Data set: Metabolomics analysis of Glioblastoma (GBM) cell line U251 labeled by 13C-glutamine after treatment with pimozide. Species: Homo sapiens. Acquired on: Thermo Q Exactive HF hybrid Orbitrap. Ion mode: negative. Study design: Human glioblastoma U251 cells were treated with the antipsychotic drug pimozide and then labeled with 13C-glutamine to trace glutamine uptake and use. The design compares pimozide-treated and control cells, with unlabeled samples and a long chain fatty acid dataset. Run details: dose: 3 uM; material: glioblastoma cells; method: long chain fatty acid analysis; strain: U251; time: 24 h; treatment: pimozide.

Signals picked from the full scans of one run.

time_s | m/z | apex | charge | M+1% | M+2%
981 | 411.348 | 1.0e5 | 1 | 28 | -
981 | 652.458 | 1.8e5 | 1 | 37 | 11
982 | 766.527 | 1.1e5 | 1 | 44 | -
982 | 754.527 | 1.1e5 | 1 | 43 | 14
984 | 359.296 | 5.1e5 | 1 | 26 | -
985 | 761.549 | 3.9e5 | 1 | 45 | 17
985 | 775.564 | 2.0e5 | 1 | 48 | -
987 | 391.283 | 2.0e5 | 1 | 24 | -
987 | 377.268 | 2.6e5 | 1 | 22 | -
987 | 791.467 | 1.5e5 | 1 | 53 | 21
987 | 410.208 | 8.8e4 | - | - | -
987 | 313.293 | 8.6e4 | - | - | -
987 | 473.283 | 3.9e5 | - | - | -
987 | 619.569 | 3.5e5 | 1 | 44 | 13
987 | 409.206 | 2.8e5 | - | - | -
987 | 443.353 | 2.4e5 | 1 | 34 | 13
987 | 352.286 | 9.6e4 | - | - | -
988 | 716.537 | 1.9e5 | 1 | 45 | 16
988 | 369.301 | 9.0e4 | - | - | -
988 | 474.286 | 1.3e5 | 1 | 24 | -
988 | 382.333 | 1.3e5 | 1 | 22 | -
988 | 505.390 | 1.1e5 | - | - | -
988 | 196.026 | 2.5e5 | 1 | 6 | -
988 | 396.349 | 1.5e5 | - | - | -
989 | 349.242 | 4.4e5 | 1 | 21 | -
989 | 792.543 | 1.9e5 | - | - | -
989 | 787.525 | 1.3e5 | 1 | 56 | 23
989 | 793.546 | 9.6e4 | - | - | -
990 | 678.474 | 3.1e5 | 1 | 42 | 11
990 | 692.491 | 1.6e5 | 1 | 43 | -
992 | 669.460 | 6.2e5 | 1 | 40 | 10
992 | 313.079 | 5.3e5 | 1 | 27 | 15
992 | 581.141 | 3.6e5 | - | - | -
992 | 223.030 | 2.7e5 | - | - | -
992 | 240.060 | 2.1e5 | - | - | -
992 | 583.140 | 1.3e5 | 1 | 40 | -
992 | 241.056 | 1.2e5 | - | - | -
993 | 582.142 | 1.8e5 | - | - | -
996 | 347.296 | 1.2e5 | 1 | 25 | -
996 | 527.396 | 1.4e5 | - | - | -
996 | 452.412 | 2.1e5 | 1 | 32 | -
999 | 739.446 | 2.6e5 | 1 | 47 | 13
1000 | 297.280 | 5.9e5 | 1 | 21 | 3
1000 | 720.485 | 4.7e5 | 1 | 42 | 36
1000 | 734.500 | 2.0e5 | 1 | 45 | 35
1000 | 341.270 | 1.2e5 | 1 | 25 | -
1000 | 724.498 | 9.0e4 | 1 | 36 | 49
1001 | 466.427 | 1.7e5 | - | - | -
1001 | 744.484 | 1.9e5 | 1 | 41 | 31
1001 | 758.501 | 9.1e4 | 1 | 45 | -
1002 | 327.291 | 1.5e5 | 1 | 23 | -
1002 | 482.336 | 8.9e4 | - | - | -
1003 | 794.558 | 5.1e5 | 1 | 43 | 14
1003 | 481.333 | 2.6e5 | - | - | -
1003 | 721.553 | 4.8e5 | 1 | 46 | 13
1003 | 736.577 | 9.3e4 | - | - | -
1004 | 735.573 | 2.1e5 | - | - | -
1004 | 444.316 | 1.2e5 | - | - | -
1005 | 742.554 | 2.1e5 | 1 | 44 | -
1007 | 383.317 | 5.1e5 | 1 | 26 | -
1007 | 453.395 | 1.2e5 | 1 | 33 | -
1008 | 381.302 | 1.2e5 | 1 | 27 | -
1008 | 680.490 | 9.5e4 | 1 | 43 | -
1009 | 343.286 | 9.4e4 | 1 | 24 | -
1010 | 457.354 | 1.0e5 | 1 | 29 | 14
1014 | 795.563 | 1.6e5 | 1 | 32 | -
1014 | 794.559 | 3.3e5 | - | - | -
1015 | 311.296 | 1.9e5 | 1 | 21 | -
1017 | 381.338 | 8.5e4 | 1 | 27 | -
1018 | 760.514 | 1.9e5 | 1 | 46 | -
1018 | 748.507 | 1.7e5 | 1 | 38 | 60
1018 | 746.497 | 4.2e5 | 1 | 48 | -
1018 | 369.302 | 2.8e5 | 1 | 26 | -
1018 | 466.427 | 4.1e5 | 1 | 34 | 6
1019 | 724.516 | 1.3e5 | 1 | 50 | 19
1020 | 415.286 | 1.4e5 | 1 | 28 | -
1021 | 459.327 | 3.2e5 | 1 | 37 | 6
1021 | 720.483 | 1.5e5 | 1 | 44 | -
1022 | 323.296 | 3.8e5 | 1 | 24 | 4
1024 | 782.538 | 9.1e4 | 1 | 51 | -
1025 | 706.505 | 9.5e4 | 1 | 43 | -
1025 | 423.385 | 3.5e5 | 1 | 30 | 6
1026 | 423.279 | 1.3e5 | 1 | 24 | -
1028 | 745.553 | 6.5e5 | 1 | 37 | -
1028 | 759.570 | 2.7e5 | 1 | 38 | 12
1028 | 397.333 | 8.7e4 | 1 | 29 | -
1028 | 748.509 | 1.2e5 | 1 | 36 | -
1029 | 454.391 | 1.1e5 | 1 | 31 | -
1029 | 794.558 | 2.8e5 | 1 | 43 | 11
1031 | 196.026 | 1.6e5 | - | - | -
1031 | 758.550 | 1.8e5 | - | - | -
1031 | 772.571 | 1.2e5 | 1 | 49 | -
1032 | 383.317 | 1.0e5 | 1 | 28 | -
1032 | 422.365 | 4.3e5 | 1 | 23 | 5
1032 | 459.327 | 1.3e5 | - | - | -
1032 | 747.568 | 1.8e5 | 1 | 38 | -
1032 | 770.501 | 1.6e5 | 1 | 48 | -
1034 | 777.582 | 1.1e5 | 1 | 49 | 14
1034 | 763.566 | 2.6e5 | 1 | 47 | 12
1034 | 325.312 | 2.0e5 | - | - | -
1035 | 395.245 | 1.8e5 | 1 | 25 | -
1035 | 766.527 | 1.9e5 | 1 | 45 | -
1035 | 780.541 | 8.9e4 | 1 | 46 | 17
1036 | 706.506 | 1.3e5 | 1 | 39 | -
1038 | 747.503 | 1.6e5 | - | - | -
1038 | 774.523 | 9.3e4 | - | - | -
1039 | 750.528 | 9.0e4 | 1 | 43 | -
1040 | 716.535 | 4.0e5 | 1 | 44 | 15
1040 | 730.551 | 2.8e5 | 1 | 42 | 13
1040 | 694.505 | 8.7e4 | 1 | 44 | -
1041 | 761.586 | 1.3e5 | 1 | 45 | 19
1041 | 747.568 | 3.3e5 | - | - | -
1041 | 748.573 | 1.5e5 | - | - | -
1041 | 349.312 | 9.0e4 | - | - | -
1042 | 756.522 | 2.6e5 | 1 | 47 | 16
1042 | 770.545 | 9.7e4 | 1 | 45 | -
1043 | 794.559 | 9.0e4 | 1 | 47 | -
1044 | 357.302 | 3.4e5 | 1 | 24 | 4
1044 | 379.284 | 8.6e4 | 1 | 20 | -
1045 | 726.513 | 1.2e5 | - | - | -
1045 | 719.501 | 1.1e5 | 1 | 43 | -
1046 | 489.278 | 2.3e5 | 1 | 31 | -
1047 | 786.532 | 1.5e5 | 1 | 48 | -
1047 | 459.327 | 2.5e5 | 1 | 35 | 7
1047 | 772.516 | 3.3e5 | 1 | 44 | 28
1047 | 770.501 | 2.2e5 | 1 | 48 | -
1047 | 782.557 | 9.4e4 | 1 | 47 | -
1047 | 784.513 | 9.1e4 | 1 | 53 | -
1049 | 760.517 | 4.5e5 | 1 | 43 | 19
1049 | 397.333 | 6.1e5 | 1 | 27 | -
1049 | 697.492 | 1.1e5 | 1 | 43 | 13
1049 | 653.465 | 1.0e5 | 1 | 46 | 13
1051 | 364.323 | 1.4e5 | 1 | 27 | -
1053 | 749.576 | 5.0e5 | 1 | 19 | -
1053 | 756.567 | 8.6e4 | - | - | -
1054 | 744.569 | 1.7e5 | 1 | 42 | -
1054 | 742.550 | 1.7e5 | 1 | 49 | -
1054 | 411.349 | 1.1e5 | 1 | 29 | -
1056 | 384.321 | 1.1e5 | 1 | 19 | -
1056 | 383.317 | 4.3e5 | - | - | -
1057 | 405.299 | 1.0e5 | 1 | 26 | -
1058 | 444.250 | 1.0e5 | - | - | -
1058 | 443.248 | 2.7e5 | - | - | -
1060 | 397.333 | 2.7e5 | 1 | 29 | 11
1060 | 339.328 | 1.5e5 | 1 | 27 | -
1061 | 786.532 | 3.7e5 | 1 | 46 | -
1061 | 751.526 | 1.6e5 | - | - | -
1061 | 745.516 | 9.7e4 | 1 | 45 | -
1062 | 750.523 | 4.9e5 | - | - | -
1062 | 752.530 | 1.8e5 | - | - | -
1062 | 754.537 | 8.9e4 | - | - | -
1062 | 766.547 | 8.6e4 | - | - | -
1063 | 459.327 | 9.9e4 | 1 | 32 | -
1063 | 413.343 | 9.3e4 | 1 | 32 | -
1067 | 760.561 | 1.3e5 | - | - | -
1067 | 512.469 | 8.6e4 | 1 | 34 | -
1068 | 749.586 | 5.8e5 | 1 | 45 | 13
1068 | 763.602 | 2.4e5 | 1 | 47 | 14
1068 | 540.464 | 8.8e4 | 1 | 38 | 24
1068 | 526.448 | 1.7e5 | 1 | 34 | 24
1069 | 708.521 | 2.9e5 | 1 | 44 | 10
1070 | 722.537 | 1.3e5 | 1 | 45 | 12
1072 | 409.335 | 1.4e5 | 1 | 26 | -
1073 | 365.334 | 1.4e5 | 1 | 17 | -
1073 | 411.348 | 1.3e5 | 1 | 29 | -
1074 | 655.423 | 2.0e5 | 1 | 44 | 12
1074 | 736.516 | 1.6e5 | 1 | 47 | -
1076 | 777.542 | 1.1e5 | - | - | -
1076 | 778.545 | 1.2e5 | 1 | 40 | 52
1078 | 409.311 | 2.7e5 | 1 | 29 | 8
1078 | 599.509 | 2.3e5 | - | - | -
1078 | 612.523 | 2.3e5 | 1 | 42 | 10
1078 | 473.282 | 2.0e5 | 1 | 30 | -
1078 | 618.452 | 9.9e4 | 1 | 39 | -
1078 | 598.506 | 5.6e5 | - | - | -
1078 | 485.385 | 3.1e5 | 1 | 32 | 11
1078 | 790.553 | 1.8e5 | - | - | -
1078 | 407.315 | 1.6e5 | - | - | -
1078 | 499.401 | 1.0e5 | - | - | -
1078 | 257.103 | 8.9e4 | - | - | -
1078 | 710.479 | 7.0e5 | 1 | 46 | -
1078 | 245.103 | 1.2e5 | - | - | -
1078 | 393.299 | 4.2e5 | 1 | 25 | -
1079 | 760.561 | 4.4e5 | 1 | 47 | -
1079 | 186.114 | 4.2e5 | 1 | 11 | -
1079 | 694.285 | 2.6e5 | 1 | 31 | -
1079 | 758.536 | 2.2e5 | - | - | -
1079 | 794.573 | 1.6e5 | - | - | -
1079 | 764.519 | 1.5e5 | 1 | 50 | -
1079 | 215.093 | 1.5e5 | - | - | -
1079 | 403.307 | 1.5e5 | - | - | -
1079 | 475.360 | 1.4e5 | - | - | -
1079 | 712.488 | 1.3e5 | 1 | 39 | 17
1079 | 625.468 | 1.3e5 | - | - | -
1079 | 365.268 | 1.3e5 | - | - | -
1079 | 293.176 | 1.3e5 | - | - | -
1079 | 792.558 | 1.2e5 | 1 | 61 | -
1079 | 337.236 | 1.1e5 | - | - | -
1079 | 782.538 | 1.0e5 | 1 | 53 | -
1079 | 714.556 | 9.7e4 | 1 | 50 | -
1079 | 769.560 | 9.2e4 | 1 | 52 | -
1079 | 242.176 | 9.2e4 | - | - | -
1079 | 273.135 | 9.0e4 | - | - | -
1079 | 352.255 | 8.8e4 | - | - | -
1079 | 323.221 | 3.0e5 | - | - | -
1079 | 529.279 | 1.3e5 | - | - | -
1079 | 759.539 | 1.0e5 | - | - | -
1080 | 363.327 | 5.8e5 | 1 | 28 | 5
1080 | 485.274 | 2.1e5 | 1 | 42 | -
1080 | 798.530 | 1.9e5 | 1 | 45 | -
1080 | 479.336 | 1.0e5 | 1 | 28 | -
1080 | 411.348 | 2.9e5 | 1 | 27 | -
1080 | 431.315 | 2.5e5 | 1 | 28 | -
1080 | 351.252 | 4.1e5 | - | - | -
1080 | 445.330 | 8.9e4 | - | - | -
1080 | 528.464 | 1.3e5 | 1 | 38 | 19
1080 | 736.493 | 1.1e5 | 1 | 53 | -
1081 | 623.454 | 1.4e5 | - | - | -
1081 | 381.338 | 1.2e5 | 1 | 26 | -
1081 | 542.435 | 1.0e5 | 1 | 45 | -
1081 | 569.449 | 1.5e5 | 1 | 28 | 23
1081 | 556.478 | 3.0e5 | 1 | 30 | -
1081 | 596.335 | 2.6e5 | 1 | 38 | 8
1081 | 549.464 | 2.4e5 | 1 | 40 | -
1081 | 748.516 | 1.9e5 | - | - | -
1081 | 599.454 | 1.9e5 | 1 | 36 | 24
1081 | 551.469 | 1.3e5 | - | - | -
1081 | 558.485 | 1.3e5 | 1 | 29 | -
1081 | 768.562 | 1.0e5 | - | - | -
1081 | 766.544 | 1.7e5 | 1 | 51 | -
1081 | 596.492 | 1.6e5 | 1 | 43 | -
1081 | 620.452 | 1.0e5 | 1 | 48 | 27
1082 | 196.026 | 2.2e5 | - | - | -
1086 | 389.343 | 4.4e5 | 1 | 29 | -
1086 | 789.552 | 3.7e5 | - | - | -
1086 | 712.296 | 1.0e5 | - | - | -
1086 | 771.532 | 9.5e4 | - | - | -
1086 | 239.060 | 9.4e4 | - | - | -
1087 | 313.079 | 4.7e5 | 1 | 27 | 16
1087 | 655.161 | 1.9e5 | 1 | 58 | 45
1087 | 352.331 | 1.7e5 | - | - | -
1087 | 351.327 | 6.8e5 | - | - | -
1090 | 762.533 | 3.0e5 | 1 | 45 | -
1090 | 465.305 | 2.6e5 | 1 | 29 | 8
1091 | 736.494 | 2.7e5 | 1 | 48 | 16
1095 | 580.216 | 1.7e5 | 1 | 25 | -
1096 | 297.048 | 8.8e4 | - | - | -
1096 | 552.463 | 1.1e5 | 1 | 37 | -
1098 | 759.588 | 1.3e5 | - | - | -
1098 | 744.566 | 4.0e5 | 1 | 47 | -
1099 | 758.583 | 2.8e5 | - | - | -
1099 | 383.354 | 1.3e5 | 1 | 29 | -
1100 | 640.627 | 1.3e5 | 1 | 45 | 12
1100 | 654.642 | 1.0e5 | 1 | 47 | -
1101 | 415.359 | 1.3e5 | 1 | 32 | -
1102 | 596.491 | 1.3e5 | - | - | -
1103 | 764.548 | 6.8e5 | 1 | 46 | 15
1106 | 774.532 | 6.7e5 | 1 | 46 | -
1106 | 788.548 | 4.0e5 | 1 | 47 | -
1108 | 554.480 | 1.2e5 | 1 | 38 | -
1109 | 385.333 | 3.3e5 | 1 | 26 | -
1109 | 425.364 | 3.1e5 | 1 | 28 | 5
1111 | 580.340 | 1.2e5 | - | - | -
1112 | 465.432 | 2.5e5 | 1 | 32 | 6
1116 | 433.330 | 9.1e4 | - | - | -
1116 | 731.694 | 1.7e5 | 1 | 52 | 14
1116 | 408.349 | 1.1e5 | 1 | 24 | -
1118 | 489.278 | 6.9e5 | 1 | 31 | 6
1119 | 762.511 | 1.3e5 | 1 | 53 | -
1120 | 790.563 | 4.9e5 | 1 | 47 | 17
1122 | 688.495 | 1.3e5 | - | - | -
1123 | 367.359 | 1.4e5 | 1 | 27 | -
1124 | 568.496 | 6.3e5 | 1 | 37 | 20
1124 | 551.479 | 1.8e5 | 1 | 37 | 21
1124 | 558.493 | 8.7e4 | 1 | 37 | -
1124 | 598.506 | 8.6e4 | 1 | 39 | 19
1127 | 391.359 | 4.5e5 | - | - | -
1127 | 392.362 | 1.4e5 | - | - | -
1131 | 664.294 | 1.0e5 | 1 | 28 | -
1131 | 650.278 | 9.8e4 | 1 | 31 | -
1131 | 788.527 | 3.5e5 | 1 | 51 | 16
1132 | 738.510 | 4.2e5 | 1 | 48 | 13
1135 | 714.511 | 3.2e5 | 1 | 43 | 14
1135 | 594.511 | 6.9e5 | 1 | 42 | 13
1136 | 577.496 | 2.2e5 | 1 | 41 | 15
1137 | 556.496 | 9.1e4 | 1 | 40 | -
1138 | 353.343 | 2.7e5 | 1 | 26 | -
1144 | 608.247 | 2.5e5 | 1 | 26 | 8
1144 | 379.359 | 1.2e5 | 1 | 26 | -
1144 | 790.556 | 1.3e5 | 1 | 47 | 15
1146 | 762.570 | 1.2e5 | 1 | 50 | -
1148 | 740.526 | 8.8e4 | - | - | -
1149 | 772.532 | 4.1e5 | 1 | 51 | 16
1149 | 580.496 | 1.2e5 | 1 | 35 | -
1150 | 582.511 | 1.7e5 | 1 | 39 | 17
1150 | 568.496 | 2.5e5 | 1 | 38 | 11
1153 | 395.245 | 9.2e4 | 1 | 25 | -
1154 | 724.522 | 1.1e5 | 1 | 20 | -
1154 | 723.519 | 4.1e5 | - | - | -
1154 | 748.533 | 3.2e5 | - | - | -
1155 | 749.536 | 1.5e5 | 1 | 29 | 7
1156 | 778.564 | 3.2e5 | 1 | 47 | 15
1156 | 792.580 | 1.8e5 | 1 | 47 | -
1159 | 582.511 | 1.1e5 | 1 | 42 | 28
1164 | 446.969 | 1.4e5 | 1 | 10 | -
1164 | 413.364 | 9.0e4 | 1 | 29 | -
1165 | 774.548 | 1.4e5 | - | - | -
1165 | 313.079 | 1.3e5 | 1 | 27 | 14
1165 | 729.180 | 9.7e4 | 1 | 65 | 55
1165 | 748.532 | 4.4e5 | - | - | -
1166 | 749.535 | 2.2e5 | 1 | 30 | -
1168 | 766.542 | 9.0e4 | 1 | 51 | -
1168 | 790.542 | 3.1e5 | 1 | 53 | 15
1169 | 393.374 | 3.4e5 | 1 | 30 | 7
1170 | 446.969 | 2.8e5 | 1 | 10 | -
1173 | 330.980 | 2.3e5 | 1 | 8 | -
1173 | 692.326 | 1.9e5 | 1 | 35 | 11
1173 | 678.311 | 1.5e5 | 1 | 32 | 11
1173 | 579.511 | 2.7e5 | 1 | 42 | 14
1173 | 626.538 | 9.8e4 | 1 | 43 | 14
1174 | 716.526 | 2.2e5 | 1 | 44 | 13
1179 | 792.558 | 2.3e5 | 1 | 49 | 14
1183 | 766.543 | 7.2e5 | 1 | 48 | 14
1183 | 716.526 | 1.4e5 | 1 | 45 | 11
1183 | 196.026 | 2.9e5 | - | - | -
1183 | 682.285 | 1.3e5 | 1 | 32 | -
1183 | 658.240 | 1.2e5 | 1 | 27 | 42
1183 | 685.259 | 8.9e4 | 1 | 32 | -
1183 | 774.548 | 2.2e5 | 1 | 55 | 17
1183 | 571.498 | 2.8e5 | 1 | 37 | 37
1183 | 598.516 | 2.6e5 | 1 | 40 | 8
1184 | 649.515 | 1.1e5 | 1 | 42 | -
1185 | 581.527 | 6.3e5 | 1 | 41 | 9
1185 | 595.543 | 4.2e5 | 1 | 41 | 9
1185 | 578.527 | 1.2e5 | 1 | 41 | 10
1185 | 636.279 | 2.4e5 | 1 | 31 | 9
1185 | 790.601 | 1.5e5 | 1 | 49 | -
1186 | 750.548 | 2.8e5 | - | - | -
1187 | 751.551 | 1.3e5 | - | - | -
1188 | 381.374 | 9.3e4 | 1 | 34 | -
1192 | 776.563 | 1.8e5 | - | - | -
1193 | 777.567 | 8.8e4 | - | - | -
1197 | 409.406 | 1.0e5 | 1 | 30 | -
1204 | 247.001 | 9.4e4 | - | - | -
1210 | 395.390 | 2.6e5 | 1 | 31 | 5
1211 | 720.357 | 2.6e5 | 1 | 40 | 12
1211 | 706.342 | 1.8e5 | 1 | 35 | 11
1214 | 391.001 | 1.0e5 | - | - | -
1214 | 423.008 | 9.4e4 | - | - | -
1215 | 239.060 | 1.1e5 | - | - | -
1217 | 610.544 | 1.0e5 | 1 | 42 | -
1219 | 201.958 | 1.2e5 | - | - | -
1220 | 196.026 | 3.1e5 | 1 | 8 | -
1220 | 713.291 | 3.9e5 | 1 | 33 | 9
1220 | 686.273 | 3.8e5 | 1 | 31 | 43
1220 | 710.317 | 2.7e5 | 1 | 36 | 11
1220 | 696.301 | 2.6e5 | 1 | 31 | 10
1220 | 255.233 | 2.2e5 | 1 | 16 | -
1220 | 215.093 | 1.6e5 | - | - | -
1220 | 581.527 | 9.8e4 | - | - | -
1220 | 259.119 | 9.1e4 | - | - | -
1220 | 201.077 | 8.9e4 | - | - | -
1221 | 473.283 | 2.6e5 | 1 | 31 | 6
1221 | 283.264 | 1.7e5 | 1 | 19 | -
1221 | 744.557 | 1.5e5 | 1 | 47 | 13
1221 | 752.563 | 1.4e5 | 1 | 51 | 14
1221 | 277.181 | 1.2e5 | 1 | 20 | -
1221 | 293.176 | 9.9e4 | 1 | 19 | -
1221 | 186.114 | 1.4e5 | - | - | -
1221 | 325.185 | 1.0e5 | 1 | 21 | -
1221 | 245.103 | 8.7e4 | - | - | -
1221 | 223.020 | 1.1e5 | - | - | -
1222 | 241.011 | 2.1e5 | - | - | -
1222 | 255.026 | 9.1e4 | - | - | -
1222 | 333.018 | 8.9e4 | - | - | -
1222 | 273.017 | 1.9e5 | - | - | -
1222 | 305.024 | 1.3e5 | - | - | -
1222 | 289.011 | 8.7e4 | - | - | -
1222 | 291.008 | 2.5e5 | - | - | -
1222 | 226.995 | 2.0e5 | - | - | -
1222 | 209.005 | 1.7e5 | - | - | -
1222 | 355.022 | 1.4e5 | - | - | -
1222 | 337.030 | 1.0e5 | - | - | -
1222 | 244.986 | 9.3e4 | - | - | -
1222 | 218.989 | 9.1e4 | - | - | -
1222 | 259.001 | 2.5e5 | - | - | -
1222 | 664.310 | 2.3e5 | 1 | 32 | 10
1222 | 308.999 | 1.9e5 | 1 | 8 | -
1222 | 323.014 | 1.8e5 | 1 | 9 | 23
1222 | 319.002 | 8.9e4 | - | - | -
1223 | 387.030 | 9.2e4 | - | - | -
1224 | 341.005 | 1.8e5 | - | - | -
1224 | 276.992 | 1.6e5 | - | - | -
1224 | 194.989 | 1.1e5 | - | - | -
1224 | 351.009 | 8.8e4 | - | - | -
1224 | 264.992 | 9.0e4 | - | - | -
1224 | 373.012 | 1.5e5 | - | - | -
1224 | 307.002 | 9.2e4 | - | - | -
1224 | 405.019 | 1.1e5 | - | - | -
1224 | 358.995 | 1.1e5 | - | - | -
